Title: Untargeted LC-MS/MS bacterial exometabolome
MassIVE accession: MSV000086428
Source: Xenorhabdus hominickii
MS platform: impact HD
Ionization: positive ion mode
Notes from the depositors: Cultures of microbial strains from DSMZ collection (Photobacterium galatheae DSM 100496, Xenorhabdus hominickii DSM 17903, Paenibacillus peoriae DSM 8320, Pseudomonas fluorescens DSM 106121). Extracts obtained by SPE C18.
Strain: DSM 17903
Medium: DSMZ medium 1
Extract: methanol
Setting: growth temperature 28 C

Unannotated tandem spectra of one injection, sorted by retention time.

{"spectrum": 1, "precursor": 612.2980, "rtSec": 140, "Mz": [127.048,129.064,143.047,155.048,171.046,189.059,268.110,286.123,287.125,343.147,456.203,457.206,612.301], "intensity": [9,6,4,15,27,30,11,100,14,12,65,15,5]}

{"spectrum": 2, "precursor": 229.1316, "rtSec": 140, "Mz": [70.014,86.049,116.030,117.034], "intensity": [29,48,100,7]}

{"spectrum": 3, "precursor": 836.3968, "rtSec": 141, "Mz": [127.049,155.048,189.058,252.080,256.120,268.111,283.122,284.117,286.123,287.124,380.182,456.203,493.232,511.249,532.250,550.261,551.263,553.259,554.262,555.265,610.284,622.027,647.310,792.405,793.411,794.409,836.397], "intensity": [1,1,2,1,5,1,1,3,11,1,3,4,2,1,1,5,2,23,7,1,2,1,2,9,3,1,100]}

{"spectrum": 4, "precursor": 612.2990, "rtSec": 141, "Mz": [127.049,129.065,143.046,155.048,171.046,189.059,268.111,286.123,287.126,343.149,456.203,457.205,612.303], "intensity": [7,5,5,14,31,30,12,100,16,13,77,18,5]}

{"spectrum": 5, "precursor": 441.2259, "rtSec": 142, "Mz": [70.014,83.997,84.033,86.013,86.050,102.012,110.029,116.030,120.041,127.049,129.064,143.047,155.048,156.045,169.103,170.107,171.046,181.067,189.059,197.102,198.103,201.097,209.068,227.080,228.084,229.096,245.092,286.123,326.157,327.163,441.228], "intensity": [25,6,6,10,4,5,9,31,6,10,12,6,11,6,100,12,9,4,14,43,6,6,7,57,7,10,6,4,19,10,5]}

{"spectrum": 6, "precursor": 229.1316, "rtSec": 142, "Mz": [67.998,70.014,86.013,86.050,114.051,116.031,117.033,136.076,170.037,199.117,227.116], "intensity": [5,34,13,49,8,100,6,6,7,7,19]}

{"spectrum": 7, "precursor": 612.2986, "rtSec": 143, "Mz": [127.049,129.065,155.048,171.046,189.059,268.110,286.122,287.126,343.149,456.203,457.206,612.307], "intensity": [5,5,12,26,27,12,100,14,11,73,18,6]}

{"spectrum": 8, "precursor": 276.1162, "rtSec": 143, "Mz": [83.997,103.011,120.041,121.044,186.064,231.090], "intensity": [11,5,100,9,11,17]}

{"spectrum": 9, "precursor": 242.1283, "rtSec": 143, "Mz": [70.014,83.997,84.033,86.049,98.930,108.040,110.027,110.055,113.066,116.946,120.041,125.033,129.029,134.961,137.035,138.039,141.031,141.066,149.037,149.073,151.053,152.974,153.069,161.075,165.071,169.102,175.089,179.089,181.068,185.965,197.102,198.106,200.991,207.088,225.101,228.091], "intensity": [15,90,21,100,41,10,15,14,11,33,9,13,11,30,77,11,11,23,10,13,23,19,27,10,15,22,10,14,16,30,91,9,20,18,22,13]}

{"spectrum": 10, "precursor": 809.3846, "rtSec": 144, "Mz": [127.048,155.048,171.047,222.101,226.095,229.095,244.107,268.109,286.122,325.136,340.150,396.179,414.190,446.195,456.202,470.218,471.222,506.231,511.247,512.250,521.234,524.242,527.242,528.245,549.229,553.263,563.256,564.241,568.271,569.280,581.266,582.269,678.325,681.324,792.360,809.384], "intensity": [10,15,4,5,5,19,11,5,14,8,4,5,11,5,5,17,4,4,21,5,7,7,20,5,11,6,5,7,20,8,17,7,5,6,5,100]}

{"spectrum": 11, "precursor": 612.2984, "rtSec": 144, "Mz": [70.014,127.049,129.065,143.047,155.048,171.046,189.060,190.063,268.111,286.123,287.125,343.150,381.168,396.216,424.213,456.203,457.206], "intensity": [6,9,8,4,19,32,36,4,14,100,16,13,5,5,6,76,18]}

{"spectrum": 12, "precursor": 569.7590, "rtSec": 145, "Mz": [70.014,127.049,132.028,143.046,155.049,169.067,171.046,189.059,240.149,244.108,245.092,246.095,250.135,268.111,268.147,286.122,297.176,302.119,303.123,325.173,363.154,414.190,430.198,438.226,448.193,456.206,458.194,511.248,512.262], "intensity": [7,18,8,11,39,4,33,5,7,18,100,12,5,4,8,12,5,53,8,11,5,9,6,5,4,6,16,9,4]}

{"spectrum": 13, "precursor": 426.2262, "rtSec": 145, "Mz": [70.014,116.031,127.049,128.052,155.049,156.051,169.103,173.062,197.101,226.132,236.118,254.130,311.157], "intensity": [9,12,66,5,100,8,12,32,5,9,8,12,11]}

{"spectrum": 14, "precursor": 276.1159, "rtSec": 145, "Mz": [83.997,84.033,98.932,110.031,116.945,120.041,121.045,134.961,150.937,186.064,231.091], "intensity": [13,6,7,5,5,100,10,4,4,12,15]}

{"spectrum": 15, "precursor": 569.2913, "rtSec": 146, "Mz": [70.014,86.013,127.049,132.029,143.047,155.049,156.052,171.046,183.121,189.059,240.149,245.092,246.096,250.135,268.147,286.122,302.119,303.123,325.173,456.204,569.292], "intensity": [5,6,27,16,23,53,4,46,6,5,7,100,13,9,6,9,47,7,10,4,31]}

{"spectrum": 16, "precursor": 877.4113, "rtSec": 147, "Mz": [70.014,127.049,155.048,171.047,189.059,250.098,268.110,286.122,287.126,325.137,326.139,343.150,394.198,422.196,423.197,438.189,456.202,495.215,535.249,553.261,554.262,555.271,569.292,574.258,592.272,593.275,596.303,597.309,610.282,689.328,723.334,724.338,820.390,821.392,877.411], "intensity": [1,5,6,1,1,2,3,7,1,5,1,1,1,7,1,1,3,1,3,20,6,1,1,1,8,2,2,1,2,2,6,2,3,2,100]}

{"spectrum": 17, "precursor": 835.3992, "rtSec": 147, "Mz": [127.049,155.049,171.046,189.059,222.099,268.110,283.123,286.123,287.125,325.137,343.150,351.155,380.182,414.190,422.196,446.195,456.203,493.234,511.249,512.254,521.232,549.230,550.260,551.263,553.261,554.263,568.273,569.295,592.272,596.304,610.283,611.285,681.325,778.376,832.380,835.400], "intensity": [8,12,3,8,3,8,3,40,6,8,2,2,6,3,7,3,8,3,16,5,4,7,9,3,26,9,3,4,4,3,12,5,4,4,3,100]}

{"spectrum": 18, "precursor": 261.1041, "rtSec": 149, "Mz": [70.014,86.012,91.009,98.016,98.931,107.007,108.010,110.029,113.030,113.066,114.014,116.947,119.009,120.041,134.960,136.039,137.042,141.067,147.009,152.973,153.032,154.041,155.049,169.103,170.038,188.078,197.102,200.991,233.106,261.104], "intensity": [9,5,9,14,8,100,9,4,17,5,4,10,12,21,8,97,8,10,7,6,7,55,34,9,23,6,31,8,7,18]}

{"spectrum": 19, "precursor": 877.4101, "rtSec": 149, "Mz": [70.014,127.049,129.064,155.048,171.045,189.059,229.098,244.109,250.096,261.106,268.109,286.122,302.122,325.140,414.192,422.198,440.206,456.206,496.236,511.244,512.266,549.233,553.259,554.263,569.288,570.294,579.235,592.278,610.289,652.325,723.334,724.344,835.449,874.419,875.399,877.414], "intensity": [4,9,6,11,5,20,5,4,4,7,8,25,4,5,4,8,4,9,4,6,10,4,29,9,12,4,5,7,5,6,9,4,4,6,6,100]}

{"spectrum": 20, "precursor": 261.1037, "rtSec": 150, "Mz": [70.014,91.008,98.016,107.007,108.011,113.030,119.010,120.042,136.039,137.041,147.009,153.032,154.040,155.048,170.038,188.079,197.102,233.107,261.104], "intensity": [11,9,16,100,8,16,13,6,90,9,5,6,44,35,5,5,8,5,10]}

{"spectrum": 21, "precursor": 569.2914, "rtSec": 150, "Mz": [70.014,86.013,86.050,127.048,129.065,132.028,143.046,155.048,156.050,171.046,172.050,183.120,189.059,212.078,229.095,240.149,245.092,246.095,250.135,268.111,268.146,286.087,286.122,287.126,302.119,303.122,325.173,343.149,456.203,474.216,569.292], "intensity": [8,10,4,36,4,18,23,66,6,54,4,7,16,4,5,7,100,12,8,6,6,6,34,5,39,6,10,7,14,4,41]}

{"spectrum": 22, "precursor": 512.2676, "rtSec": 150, "Mz": [70.014,86.013,86.049,127.049,129.064,132.028,143.046,155.049,171.046,189.059,199.118,227.116,229.095,230.098,266.131,268.111,286.123,287.125,381.204,399.178,400.183,409.162,512.268], "intensity": [7,9,4,18,5,9,5,30,30,4,10,10,100,13,4,10,25,5,5,38,8,5,29]}

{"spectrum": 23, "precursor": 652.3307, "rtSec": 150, "Mz": [70.014,127.048,129.065,155.048,171.045,189.058,229.096,230.097,254.131,268.110,286.123,325.137,328.172,367.189,399.179,400.181,424.211,496.236,497.239,498.242,521.268,553.258,554.261,652.333], "intensity": [9,12,5,22,10,10,45,6,7,16,10,6,5,5,26,5,12,100,26,6,10,16,5,40]}

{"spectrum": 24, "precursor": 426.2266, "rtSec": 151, "Mz": [70.013,83.998,84.033,86.013,86.050,110.031,115.045,116.031,120.042,127.048,128.050,129.064,136.043,141.033,143.045,153.068,155.048,156.047,169.103,171.045,173.062,181.069,183.121,189.059,197.101,211.119,212.081,226.132,231.095,236.118,244.107,254.129,283.157,311.157,343.153,426.224], "intensity": [20,4,12,5,10,21,7,27,7,74,5,23,5,5,7,5,100,14,21,7,31,6,10,7,15,7,5,14,6,7,5,6,5,10,5,7]}

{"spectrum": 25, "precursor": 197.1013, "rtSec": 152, "Mz": [70.014,72.030,98.016,100.032,124.074,125.077,137.035,141.103,153.033,154.041,155.045,169.103,180.073,197.102], "intensity": [31,9,20,9,36,4,4,14,15,100,11,30,5,42]}

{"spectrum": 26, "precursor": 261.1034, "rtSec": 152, "Mz": [70.014,91.008,98.016,98.932,103.011,107.007,108.010,113.030,116.030,119.009,120.041,121.046,136.039,137.042,154.041,155.049,261.104], "intensity": [11,5,7,4,14,41,4,7,21,5,100,5,38,5,19,14,6]}

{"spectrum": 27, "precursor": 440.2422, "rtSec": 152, "Mz": [70.014,86.050,116.031,125.033,167.050,169.103,171.046,183.121,184.079,195.050,196.034,197.101,211.119,212.078,213.063,230.091,308.145,310.125,325.173,327.153,328.156,440.244], "intensity": [14,8,11,6,19,6,11,16,28,13,28,5,15,100,33,26,5,12,10,46,7,15]}

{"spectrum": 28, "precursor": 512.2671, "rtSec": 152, "Mz": [70.014,84.034,86.013,86.050,110.030,116.030,120.041,127.048,129.064,132.029,143.046,155.049,155.085,156.047,169.104,171.046,171.082,173.062,183.121,187.080,189.060,197.101,199.081,199.117,212.078,227.116,229.096,230.099,244.108,245.092,268.110,286.122,298.160,399.179,400.181,512.269], "intensity": [26,8,12,13,15,8,7,31,22,12,12,46,6,9,12,48,12,13,10,7,13,20,18,10,6,16,100,12,6,10,14,28,15,32,9,30]}

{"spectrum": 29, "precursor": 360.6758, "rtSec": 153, "Mz": [70.014,83.997,84.033,86.012,86.050,110.030,111.032,116.030,120.041,127.048,129.064,130.066,155.050,156.045,166.029,171.082,176.089,181.030,197.101,198.096,207.123,213.098,221.114,223.131,226.095,230.118,235.098,244.109,251.129,253.110,289.143,319.110,335.078,337.136,355.149,360.676], "intensity": [27,21,29,7,21,100,7,70,26,10,89,10,16,25,15,7,24,9,12,8,11,13,8,11,12,11,18,12,17,14,12,22,17,17,15,9]}

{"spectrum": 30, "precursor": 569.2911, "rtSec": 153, "Mz": [70.014,86.013,86.049,110.030,127.049,129.065,132.029,143.047,155.049,156.049,171.046,172.049,183.120,189.060,194.972,212.078,213.099,229.095,240.149,244.109,245.092,246.096,250.135,268.112,268.147,286.087,286.123,297.176,302.119,303.121,325.173,399.179,456.204,474.216,525.312,569.295], "intensity": [13,12,8,9,40,14,19,28,67,8,62,7,11,22,5,6,7,23,6,6,100,13,11,7,6,13,18,5,47,7,12,16,6,10,8,34]}

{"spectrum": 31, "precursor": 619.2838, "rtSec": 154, "Mz": [70.014,86.013,86.049,110.030,112.046,120.041,127.049,129.065,141.067,155.049,156.044,171.046,180.048,183.094,189.059,190.063,223.095,256.119,284.117,286.124,300.156,342.181,343.181,370.177,386.173,393.959,413.969,415.963,455.982,475.987,477.982,540.004,558.015,575.293,576.297,619.284], "intensity": [5,3,3,4,3,5,4,6,6,6,4,5,3,5,39,3,5,3,4,3,3,8,2,3,4,5,4,4,4,6,10,29,11,30,10,100]}

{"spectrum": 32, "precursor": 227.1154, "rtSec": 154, "Mz": [67.998,70.014,86.013,86.050,95.999,98.004,113.030,114.014,114.051,124.073,125.033,136.075,143.046,153.032,153.105,154.090,158.000,163.093,169.030,170.038,171.043,181.104,182.090,199.118,210.087,227.116], "intensity": [16,6,69,52,6,4,12,43,22,6,10,42,6,6,34,6,8,6,7,100,11,18,6,43,4,86]}

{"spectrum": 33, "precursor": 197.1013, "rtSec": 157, "Mz": [70.014,72.030,72.886,84.035,88.923,90.901,98.017,98.932,100.033,111.987,116.946,124.074,125.073,132.922,134.961,137.032,138.029,141.104,142.917,150.935,151.936,152.973,153.032,153.104,154.041,155.045,156.002,159.996,168.948,168.999,169.101,170.106,180.075,181.105,182.112,197.104], "intensity": [39,13,8,10,6,10,26,56,14,7,31,49,8,26,27,8,8,13,6,49,10,23,17,7,100,14,7,7,11,7,29,11,8,10,6,48]}

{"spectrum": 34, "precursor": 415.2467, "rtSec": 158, "Mz": [70.014,72.030,74.010,127.048,153.069,155.049,169.103,170.106,171.082,172.086,181.069,197.102,198.104,199.081,200.085,217.131,280.149,298.159,314.193,315.196,415.247], "intensity": [25,9,4,9,11,13,100,9,78,7,4,48,6,52,6,23,4,14,32,6,9]}

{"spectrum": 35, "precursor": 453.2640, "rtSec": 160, "Mz": [86.049,153.105,181.104,209.103,226.095,227.116,228.119], "intensity": [5,7,13,4,13,100,13]}

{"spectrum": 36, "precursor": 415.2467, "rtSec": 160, "Mz": [70.014,72.030,74.010,84.034,86.049,110.030,116.031,120.041,127.048,129.065,153.068,155.048,159.082,169.103,170.107,171.083,172.086,173.097,181.067,183.083,197.102,198.104,199.081,200.084,201.096,213.099,215.114,217.130,227.116,228.119,229.130,280.149,298.160,314.192,315.196,415.245], "intensity": [37,12,5,6,14,9,18,6,9,10,12,17,5,100,11,75,9,7,6,6,47,6,53,5,8,5,5,22,11,5,6,5,12,28,6,6]}

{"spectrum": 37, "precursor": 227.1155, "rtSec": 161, "Mz": [67.998,70.014,86.013,86.050,114.014,114.050,124.073,125.032,136.076,153.069,153.106,181.068,181.104,182.071,183.063,227.116], "intensity": [6,5,9,9,7,4,6,47,4,12,12,100,6,7,30,9]}

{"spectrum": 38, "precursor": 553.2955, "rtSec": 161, "Mz": [70.014,86.049,116.030,124.048,127.049,129.064,132.029,155.048,156.051,169.103,171.047,183.120,197.102,209.077,212.078,213.099,227.116,229.096,230.098,240.148,250.134,254.130,268.111,268.146,272.142,286.123,287.125,322.173,325.173,329.168,339.190,367.186,394.236,422.232,442.223,553.297], "intensity": [10,6,7,16,53,5,8,100,8,10,10,10,7,12,11,13,6,83,12,6,7,6,6,6,18,34,5,8,11,7,12,8,6,7,25,23]}

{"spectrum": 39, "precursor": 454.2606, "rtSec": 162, "Mz": [70.014,83.997,84.033,86.050,101.027,110.030,115.046,116.030,120.041,127.048,129.065,153.105,155.050,171.046,181.068,181.104,182.072,183.120,198.097,199.084,208.082,209.068,209.104,211.119,213.098,226.095,227.080,227.115,228.119,229.078,229.131,321.177,324.142,339.190,341.170,454.261], "intensity": [22,7,7,19,9,14,16,21,8,7,13,12,9,6,87,19,8,22,29,8,10,9,12,21,10,100,31,72,11,24,7,8,9,13,25,8]}

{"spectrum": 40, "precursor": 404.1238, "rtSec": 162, "Mz": [70.014,83.997,84.033,86.050,96.984,98.940,102.012,110.030,116.030,120.042,127.048,129.065,136.025,137.028,159.080,164.076,164.963,212.106,212.991,230.116,323.183], "intensity": [6,9,7,12,7,9,5,15,10,5,4,15,100,8,5,6,6,5,9,14,10]}
